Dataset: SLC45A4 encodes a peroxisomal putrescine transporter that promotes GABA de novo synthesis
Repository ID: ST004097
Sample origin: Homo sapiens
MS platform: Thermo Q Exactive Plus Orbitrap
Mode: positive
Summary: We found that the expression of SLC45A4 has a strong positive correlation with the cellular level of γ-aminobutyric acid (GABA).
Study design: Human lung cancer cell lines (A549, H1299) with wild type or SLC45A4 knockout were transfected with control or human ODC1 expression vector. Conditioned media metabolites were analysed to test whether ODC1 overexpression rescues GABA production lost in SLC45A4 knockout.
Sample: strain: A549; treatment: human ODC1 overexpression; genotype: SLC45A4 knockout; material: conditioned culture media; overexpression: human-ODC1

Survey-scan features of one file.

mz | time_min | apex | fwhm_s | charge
560.982 | 6.17 | 7.4e5 | 4 | -
796.958 | 6.17 | 7.2e5 | 6 | -
390.994 | 6.17 | 6.4e5 | 10 | -
825.979 | 6.17 | 5.8e5 | 5 | -
519.982 | 6.17 | 5.5e5 | 6 | 2
772.997 | 6.17 | 5.5e5 | 5 | -
650.494 | 6.17 | 5.3e5 | 5 | 2
829.004 | 6.17 | 4.9e5 | 5 | -
527.976 | 6.17 | 4.8e5 | 7 | 2
442.950 | 6.17 | 4.8e5 | 8 | -
691.496 | 6.17 | 4.3e5 | 5 | -
878.961 | 6.17 | 4.1e5 | 4 | 2
695.967 | 6.17 | 3.5e5 | 6 | -
680.992 | 6.17 | 3.4e5 | 7 | -
592.453 | 6.17 | 3.3e5 | 9 | -
852.964 | 6.17 | 3.3e5 | 5 | -
960.963 | 6.17 | 3.1e5 | 4 | -
797.459 | 6.17 | 3.1e5 | 6 | -
748.949 | 6.17 | 3.0e5 | 5 | -
683.986 | 6.17 | 3.0e5 | 5 | -
773.497 | 6.17 | 2.4e5 | 5 | -
104.993 | 6.17 | 2.4e8 | 12 | 1
186.995 | 6.17 | 2.1e8 | 11 | 1
268.998 | 6.17 | 2.1e8 | 9 | 1
351.001 | 6.17 | 8.8e7 | 9 | 1
433.004 | 6.17 | 5.8e7 | 8 | 1
515.008 | 6.17 | 3.4e7 | 7 | 1
597.010 | 6.17 | 1.8e7 | 7 | 1
538.969 | 6.17 | 1.2e7 | 8 | 1
679.013 | 6.17 | 9.8e6 | 6 | 1
620.972 | 6.17 | 7.3e6 | 8 | 1
516.987 | 6.17 | 4.5e6 | 9 | 1
761.016 | 6.17 | 4.5e6 | 6 | 1
526.988 | 6.17 | 4.4e6 | 6 | -
418.989 | 6.17 | 3.8e6 | 8 | 1
500.992 | 6.17 | 2.6e6 | 7 | 1
608.991 | 6.17 | 2.3e6 | 6 | 2
866.980 | 6.17 | 2.2e6 | 6 | 1
228.022 | 6.17 | 1.3e6 | 10 | -
165.013 | 6.17 | 1.2e6 | 12 | -
632.952 | 6.17 | 1.1e6 | 8 | -
743.976 | 6.17 | 1.1e6 | 6 | -
598.990 | 6.17 | 1.0e6 | 9 | 1
704.954 | 6.17 | 1.0e6 | 9 | -
808.939 | 6.17 | 8.9e5 | 7 | -
480.927 | 6.17 | 8.8e5 | 12 | -
147.022 | 6.17 | 8.7e5 | 12 | -
786.955 | 6.17 | 8.1e5 | 9 | -
539.470 | 6.17 | 7.5e5 | 5 | -
747.000 | 6.17 | 7.0e5 | 6 | -
767.937 | 6.17 | 5.4e5 | 8 | -
621.473 | 6.17 | 4.8e5 | 7 | -
531.962 | 6.17 | 4.3e5 | 2 | -
638.012 | 6.17 | 4.3e5 | 5 | -
770.963 | 6.17 | 4.0e5 | 5 | -
490.960 | 6.17 | 3.6e5 | 2 | -
931.943 | 6.17 | 3.4e5 | 5 | -
736.968 | 6.17 | 3.3e5 | 6 | -
240.967 | 6.17 | 3.2e5 | 9 | -
707.947 | 6.17 | 3.1e5 | 2 | -
654.966 | 6.17 | 3.0e5 | 7 | -
613.964 | 6.17 | 3.0e5 | 6 | 2
366.975 | 6.17 | 2.9e5 | 11 | -
551.938 | 6.17 | 2.6e5 | 7 | -
461.995 | 6.17 | 2.5e5 | 9 | -
486.488 | 6.17 | 2.4e5 | 4 | -
292.959 | 6.18 | 1.9e7 | 12 | 1
374.963 | 6.18 | 1.2e7 | 11 | 1
456.966 | 6.18 | 6.5e6 | 9 | -
784.977 | 6.18 | 3.5e6 | 7 | -
579.970 | 6.18 | 2.2e6 | 7 | -
568.491 | 6.18 | 1.2e6 | 6 | -
948.984 | 6.18 | 1.1e6 | 6 | 1
591.951 | 6.18 | 1.0e6 | 7 | -
472.997 | 6.18 | 7.0e5 | 9 | -
580.472 | 6.18 | 6.7e5 | 7 | -
744.477 | 6.18 | 4.2e5 | 5 | -
572.963 | 6.18 | 4.1e5 | 7 | -
601.983 | 6.18 | 4.0e5 | 4 | 2
919.962 | 6.18 | 3.7e5 | 4 | -
724.988 | 6.18 | 3.3e5 | 6 | -
551.451 | 6.18 | 3.1e5 | 8 | -
785.479 | 6.18 | 3.0e5 | 6 | -
502.972 | 6.18 | 2.9e5 | 9 | -
911.005 | 6.18 | 2.8e5 | 4 | -
271.973 | 6.18 | 2.7e5 | 9 | -
902.921 | 6.18 | 2.4e5 | 5 | -
702.974 | 6.18 | 5.4e6 | 7 | -
582.995 | 6.18 | 1.8e6 | 6 | 1
649.992 | 6.18 | 1.5e6 | 5 | 1
690.994 | 6.18 | 1.4e6 | 4 | -
755.957 | 6.18 | 8.4e5 | 5 | -
255.986 | 6.18 | 8.3e5 | 9 | -
498.469 | 6.18 | 6.3e5 | 5 | -
844.022 | 6.18 | 6.0e5 | 6 | 1
662.474 | 6.18 | 5.5e5 | 6 | -
688.959 | 6.18 | 5.1e5 | 8 | -
603.931 | 6.18 | 4.3e5 | 9 | -
578.961 | 6.18 | 4.2e5 | 11 | -
890.941 | 6.18 | 4.1e5 | 7 | -
600.970 | 6.18 | 4.1e5 | 11 | -
508.990 | 6.18 | 3.8e5 | 6 | -
907.980 | 6.18 | 2.9e5 | 4 | -
543.942 | 6.18 | 2.4e5 | 2 | -
146.019 | 6.19 | 1.8e7 | 12 | -
83.061 | 6.19 | 1.4e6 | 4 | -
837.959 | 6.19 | 5.2e5 | 5 | -
527.992 | 6.19 | 3.1e5 | 4 | -
105.043 | 6.20 | 1.9e6 | 8 | -
226.988 | 6.21 | 1.8e7 | 13 | 1
622.951 | 6.21 | 1.4e6 | 10 | -
212.972 | 6.21 | 6.0e5 | 13 | -
297.989 | 6.21 | 5.2e5 | 11 | -
468.946 | 6.21 | 5.1e5 | 8 | -
633.453 | 6.21 | 4.0e5 | 6 | -
779.917 | 6.21 | 3.4e5 | 5 | -
270.977 | 6.21 | 2.0e6 | 13 | 1
540.948 | 6.21 | 1.5e6 | 11 | -
332.952 | 6.21 | 1.3e6 | 14 | -
518.966 | 6.21 | 1.2e6 | 12 | -
509.948 | 6.21 | 1.1e6 | 9 | -
726.936 | 6.21 | 8.1e5 | 9 | 1
344.985 | 6.21 | 7.8e5 | 17 | -
144.985 | 6.21 | 5.4e5 | 8 | -
414.955 | 6.21 | 4.8e5 | 12 | -
950.961 | 6.21 | 4.4e5 | 8 | 1
436.963 | 6.21 | 3.5e5 | 12 | -
622.977 | 6.21 | 2.7e5 | 7 | -
697.914 | 6.21 | 2.6e5 | 6 | -
580.958 | 6.21 | 2.6e5 | 2 | -
496.958 | 6.22 | 7.0e5 | 11 | -
685.934 | 6.22 | 6.2e5 | 8 | -
521.928 | 6.22 | 3.5e5 | 6 | -
788.935 | 6.22 | 2.6e5 | 9 | -
426.987 | 6.22 | 5.3e5 | 16 | -
305.157 | 6.22 | 4.4e5 | 17 | 1
738.916 | 6.22 | 3.0e5 | 8 | -
144.985 | 6.23 | 5.4e5 | 4 | -
376.942 | 6.24 | 1.4e6 | 14 | 1
106.972 | 6.24 | 7.6e5 | 18 | -
104.959 | 6.24 | 7.5e5 | 3 | -
624.930 | 6.24 | 4.4e5 | 13 | -
128.954 | 6.24 | 2.4e7 | 17 | 1
458.945 | 6.24 | 8.9e5 | 12 | -
398.924 | 6.24 | 8.3e5 | 14 | -
520.945 | 6.24 | 3.5e5 | 7 | -
269.135 | 6.24 | 2.8e5 | 2 | -
140.068 | 6.25 | 3.2e6 | 7 | 1
362.957 | 6.25 | 4.8e5 | 16 | -
542.928 | 6.25 | 4.1e5 | 7 | -
187.076 | 6.25 | 4.0e5 | 2 | -
728.914 | 6.25 | 3.2e5 | 6 | -
104.959 | 6.25 | 4.5e5 | 3 | -
273.167 | 6.25 | 3.3e5 | 15 | -
186.916 | 6.25 | 2.5e5 | 3 | -
282.950 | 6.26 | 2.5e5 | 14 | -
250.949 | 6.27 | 3.2e6 | 15 | -
294.939 | 6.27 | 7.5e5 | 15 | -
299.110 | 6.27 | 4.2e5 | 15 | -
460.924 | 6.27 | 3.2e5 | 7 | -
176.054 | 6.27 | 2.4e5 | 4 | -
316.921 | 6.27 | 9.1e5 | 16 | 1
378.921 | 6.27 | 3.0e5 | 9 | -
247.004 | 6.28 | 2.5e5 | 22 | -
272.957 | 6.28 | 3.7e5 | 17 | -
365.136 | 6.29 | 7.6e5 | 16 | -
280.954 | 6.29 | 6.5e5 | 19 | -
261.110 | 6.29 | 5.3e5 | 8 | 1
139.011 | 6.29 | 3.3e5 | 4 | -
217.105 | 6.29 | 2.2e6 | 16 | -
210.957 | 6.29 | 1.6e6 | 17 | -
215.125 | 6.29 | 8.4e5 | 14 | 1
337.104 | 6.29 | 6.1e5 | 16 | 1
296.918 | 6.30 | 4.6e5 | 10 | -
245.100 | 6.30 | 3.7e5 | 17 | -
239.978 | 6.30 | 2.6e5 | 16 | -
173.078 | 6.31 | 3.1e6 | 9 | -
201.073 | 6.31 | 6.6e5 | 21 | 1
318.900 | 6.31 | 4.6e5 | 8 | -
171.063 | 6.31 | 3.4e5 | 5 | -
380.900 | 6.31 | 3.1e5 | 9 | -
215.089 | 6.31 | 3.0e5 | 5 | -
219.110 | 6.31 | 3.0e5 | 8 | -
234.918 | 6.33 | 1.1e6 | 10 | -
274.910 | 6.33 | 4.4e5 | 9 | -
203.223 | 6.33 | 2.4e6 | 29 | -
168.946 | 6.33 | 1.1e6 | 11 | -
222.005 | 6.35 | 6.9e5 | 34 | -
146.165 | 6.35 | 2.0e6 | 42 | 1
152.203 | 6.35 | 5.4e5 | 42 | 1
204.226 | 6.35 | 2.7e5 | 26 | -
132.077 | 6.57 | 1.2e6 | 9 | -
176.139 | 6.57 | 4.1e5 | 19 | -
132.066 | 6.59 | 3.8e6 | 13 | 1
86.061 | 6.59 | 3.4e5 | 15 | -
90.055 | 6.63 | 2.7e5 | 13 | -
200.997 | 6.75 | 1.2e6 | 42 | -
175.001 | 6.76 | 3.7e5 | 41 | -
151.109 | 6.78 | 1.1e6 | 8 | -
199.001 | 6.78 | 3.0e6 | 42 | 1
162.113 | 6.79 | 4.3e5 | 8 | 1
75.056 | 6.84 | 5.2e5 | 579 | -
114.103 | 6.84 | 3.2e5 | 41 | -
165.051 | 6.88 | 6.3e5 | 42 | -
194.103 | 6.88 | 2.5e5 | 24 | -
181.028 | 6.89 | 2.4e6 | 42 | 1
140.002 | 6.89 | 5.2e5 | 43 | -
194.118 | 6.89 | 4.3e5 | 80 | -
241.050 | 6.89 | 3.8e5 | 40 | -
106.087 | 6.89 | 2.6e5 | 28 | -
200.023 | 6.90 | 5.3e5 | 41 | -
222.055 | 6.90 | 2.6e5 | 41 | -
571.932 | 6.91 | 6.2e6 | 7 | 1
554.906 | 6.91 | 5.2e6 | 7 | 1
537.878 | 6.91 | 1.3e6 | 7 | 1
569.937 | 6.91 | 1.2e6 | 7 | 1
552.910 | 6.91 | 9.5e5 | 7 | 1
578.906 | 6.91 | 6.8e5 | 6 | 1
588.959 | 6.91 | 4.0e5 | 6 | 1
129.066 | 6.91 | 3.3e5 | 9 | -
214.988 | 6.92 | 3.0e5 | 12 | -
102.055 | 6.94 | 2.8e5 | 26 | -
378.249 | 6.94 | 1.5e6 | 154 | -
187.058 | 6.96 | 2.5e5 | 13 | -
120.066 | 7.01 | 1.4e6 | 20 | -
383.204 | 7.01 | 1.6e6 | 50 | 1
277.128 | 7.03 | 2.5e5 | 394 | -
162.907 | 7.12 | 2.8e5 | 64 | -
360.150 | 7.29 | 2.7e5 | 8 | 1
365.105 | 7.29 | 6.5e5 | 8 | 1
166.053 | 7.45 | 3.3e5 | 16 | -
131.118 | 7.45 | 3.0e5 | 25 | -
379.252 | 7.48 | 2.9e5 | 124 | -
337.110 | 7.50 | 3.3e5 | 8 | -
169.058 | 7.51 | 9.7e6 | 12 | 1
101.071 | 7.51 | 1.9e6 | 14 | -
171.076 | 7.51 | 8.7e5 | 13 | 1
185.032 | 7.51 | 6.8e5 | 10 | -
151.048 | 7.51 | 4.7e5 | 12 | -
359.091 | 7.51 | 2.6e5 | 13 | -
84.045 | 7.52 | 6.4e6 | 13 | 1
148.073 | 7.52 | 5.8e5 | 14 | -
147.076 | 7.53 | 7.5e7 | 13 | 1
130.050 | 7.53 | 2.7e7 | 13 | 1
152.032 | 7.54 | 3.3e5 | 12 | -
191.040 | 7.55 | 1.5e6 | 17 | -
361.222 | 7.55 | 9.6e5 | 154 | -
419.275 | 7.55 | 3.5e5 | 117 | 1
106.050 | 7.69 | 7.4e5 | 17 | -
133.061 | 7.83 | 3.2e6 | 23 | 1
87.056 | 7.83 | 2.5e5 | 25 | -
155.043 | 7.84 | 3.5e5 | 19 | -
177.025 | 7.85 | 4.6e5 | 24 | -
181.994 | 8.16 | 5.3e5 | 180 | -
225.148 | 8.41 | 4.0e5 | 7 | -
146.165 | 8.61 | 8.1e5 | 62 | -
203.223 | 8.62 | 2.8e5 | 58 | -
157.134 | 8.62 | 2.0e6 | 168 | -
128.954 | 8.65 | 3.8e5 | 50 | -
162.907 | 8.66 | 3.0e5 | 99 | -
156.077 | 8.75 | 1.4e6 | 17 | 1
192.024 | 8.75 | 8.3e5 | 7 | -
154.072 | 8.75 | 7.1e5 | 531 | -
102.055 | 8.76 | 5.2e5 | 8 | -
176.139 | 8.76 | 3.5e5 | 64 | 1
208.044 | 8.76 | 4.1e5 | 58 | -
148.060 | 8.77 | 1.7e7 | 7 | 1
130.050 | 8.77 | 2.2e6 | 8 | 1
84.045 | 8.77 | 1.2e6 | 7 | 1
134.045 | 8.97 | 4.3e5 | 17 | -
257.100 | 9.36 | 2.8e5 | 166 | -
111.056 | 9.37 | 2.9e5 | 232 | -
332.149 | 9.50 | 2.6e5 | 161 | -
164.921 | 9.50 | 2.6e5 | 18 | -
147.077 | 9.51 | 8.8e5 | 26 | 1
360.181 | 9.51 | 3.9e5 | 210 | -
343.154 | 9.53 | 3.1e5 | 214 | -
142.939 | 9.53 | 1.2e6 | 13 | -
89.035 | 9.53 | 8.8e5 | 41 | -
262.888 | 9.53 | 6.4e5 | 10 | -
183.965 | 9.53 | 2.8e5 | 11 | -
257.933 | 9.54 | 3.8e5 | 10 | -
276.119 | 9.63 | 1.1e6 | 6 | 1
112.051 | 9.65 | 8.5e5 | 581 | -
383.204 | 9.78 | 1.2e6 | 342 | 1
241.031 | 10.09 | 2.7e5 | 38 | -
181.994 | 10.43 | 4.3e5 | 347 | -
181.139 | 10.77 | 3.5e7 | 28 | -
180.136 | 10.77 | 1.6e6 | 27 | -
182.136 | 10.77 | 5.1e5 | 25 | -
419.275 | 10.77 | 2.9e5 | 177 | -
175.119 | 10.78 | 3.0e6 | 26 | -
203.121 | 10.78 | 9.5e5 | 30 | -
74.079 | 10.83 | 7.0e5 | 34 | -
134.130 | 10.83 | 6.9e5 | 31 | -
132.115 | 10.85 | 2.8e6 | 34 | -
117.104 | 10.85 | 6.7e5 | 26 | -
202.084 | 10.85 | 2.4e5 | 633 | -
130.098 | 10.85 | 4.7e5 | 33 | -
135.114 | 10.86 | 6.1e6 | 34 | -
151.109 | 10.86 | 4.1e5 | 35 | -
127.098 | 10.86 | 2.5e5 | 33 | -
117.104 | 11.12 | 4.1e5 | 14 | -
138.114 | 11.22 | 5.2e5 | 40 | -
121.088 | 11.22 | 3.0e5 | 38 | -
139.135 | 11.33 | 1.6e6 | 41 | -
122.108 | 11.33 | 6.6e5 | 38 | -
84.081 | 11.52 | 3.1e5 | 46 | -
147.113 | 11.55 | 1.6e6 | 32 | 1
130.086 | 11.55 | 4.7e5 | 41 | -
102.092 | 11.63 | 2.5e5 | 95 | -
257.100 | 12.70 | 3.0e5 | 499 | -
146.165 | 12.89 | 3.6e5 | 40 | -
199.001 | 13.04 | 9.3e5 | 59 | 1
88.051 | 13.18 | 3.4e6 | 577 | -
128.954 | 15.42 | 3.8e5 | 138 | -
419.275 | 15.57 | 2.6e5 | 98 | -
165.051 | 15.60 | 8.6e5 | 28 | -
176.139 | 15.63 | 3.0e5 | 21 | -
146.165 | 15.63 | 3.9e5 | 12 | -
209.102 | 15.66 | 4.0e5 | 157 | -
106.087 | 15.67 | 3.7e5 | 344 | -
270.155 | 15.67 | 3.1e5 | 154 | -
314.181 | 15.67 | 2.5e5 | 53 | -
208.044 | 15.68 | 3.7e5 | 50 | -
139.050 | 15.70 | 3.4e5 | 159 | -
182.102 | 15.70 | 2.6e5 | 144 | -
118.087 | 15.71 | 8.0e6 | 579 | 1
343.145 | 15.71 | 7.5e5 | 12 | -
130.061 | 15.71 | 5.8e5 | 104 | -
252.144 | 15.71 | 3.3e5 | 159 | -
133.097 | 15.71 | 3.1e5 | 158 | -
104.071 | 15.79 | 6.2e5 | 143 | -
142.948 | 15.80 | 4.8e5 | 155 | -
116.071 | 15.80 | 4.0e5 | 148 | -
134.081 | 15.80 | 3.8e5 | 125 | -
186.062 | 15.80 | 3.3e5 | 34 | -
144.040 | 15.85 | 2.6e5 | 77 | -
156.077 | 15.89 | 4.2e5 | 91 | -
122.081 | 15.92 | 1.7e6 | 337 | -
87.045 | 15.92 | 3.8e5 | 364 | -
136.062 | 15.92 | 3.5e5 | 550 | -
148.097 | 16.02 | 2.5e5 | 169 | -
175.097 | 16.06 | 3.0e5 | 363 | -
210.134 | 16.17 | 3.0e5 | 603 | -
217.107 | 16.24 | 3.1e5 | 173 | -
146.980 | 16.31 | 2.6e5 | 82 | -
131.070 | 16.34 | 2.4e5 | 346 | -
312.253 | 16.36 | 1.2e6 | 331 | -
344.228 | 16.36 | 5.2e5 | 528 | -
340.248 | 16.37 | 4.6e5 | 156 | -
156.040 | 16.37 | 4.4e5 | 156 | -
327.142 | 16.39 | 4.1e5 | 152 | -
166.108 | 16.59 | 4.6e5 | 584 | -
123.056 | 16.61 | 2.7e5 | 355 | -
132.102 | 16.69 | 2.7e5 | 369 | -
144.982 | 16.83 | 5.5e5 | 95 | -
89.060 | 16.86 | 3.1e5 | 623 | -
88.076 | 17.02 | 5.2e5 | 602 | -
300.202 | 17.07 | 7.8e5 | 612 | -
168.123 | 17.49 | 1.4e6 | 619 | -
245.150 | 17.50 | 2.9e5 | 71 | 1
212.149 | 17.59 | 6.7e5 | 718 | -
151.097 | 17.63 | 3.1e6 | 729 | -
388.254 | 17.65 | 3.4e5 | 349 | -
88.051 | 17.82 | 1.6e6 | 36 | -
228.196 | 17.83 | 2.9e5 | 30 | -
239.128 | 17.83 | 5.0e5 | 148 | 1
371.316 | 17.92 | 6.0e5 | 9 | 1
388.342 | 17.92 | 5.1e5 | 8 | -
393.298 | 17.92 | 2.5e5 | 8 | 1
391.284 | 17.92 | 3.7e5 | 12 | 1
100.076 | 17.94 | 4.0e5 | 341 | -
419.316 | 17.97 | 5.0e5 | 9 | -
122.097 | 18.00 | 1.4e6 | 100 | -
383.204 | 18.07 | 9.6e5 | 101 | -
138.091 | 18.10 | 4.4e5 | 165 | -
680.480 | 18.37 | 4.8e5 | 10 | 1
648.462 | 18.58 | 2.4e5 | 14 | -
647.459 | 18.62 | 5.3e5 | 14 | -
310.201 | 18.98 | 5.3e5 | 141 | -
204.052 | 19.12 | 2.8e5 | 179 | -
203.068 | 19.12 | 2.8e5 | 148 | -
178.123 | 19.81 | 3.4e5 | 80 | -
102.128 | 20.02 | 1.3e6 | 112 | -
116.107 | 20.02 | 3.3e5 | 226 | -
154.072 | 20.33 | 3.7e5 | 97 | -
88.113 | 20.48 | 2.1e6 | 60 | -
88.051 | 20.71 | 2.4e6 | 40 | -
129.102 | 20.79 | 4.2e5 | 62 | -
115.087 | 21.39 | 1.6e6 | 65 | -
419.275 | 21.57 | 1.0e6 | 89 | 1
176.139 | 21.64 | 4.7e5 | 38 | -
554.906 | 21.97 | 5.2e5 | 2 | 1
571.932 | 21.97 | 2.5e5 | 2 | 1
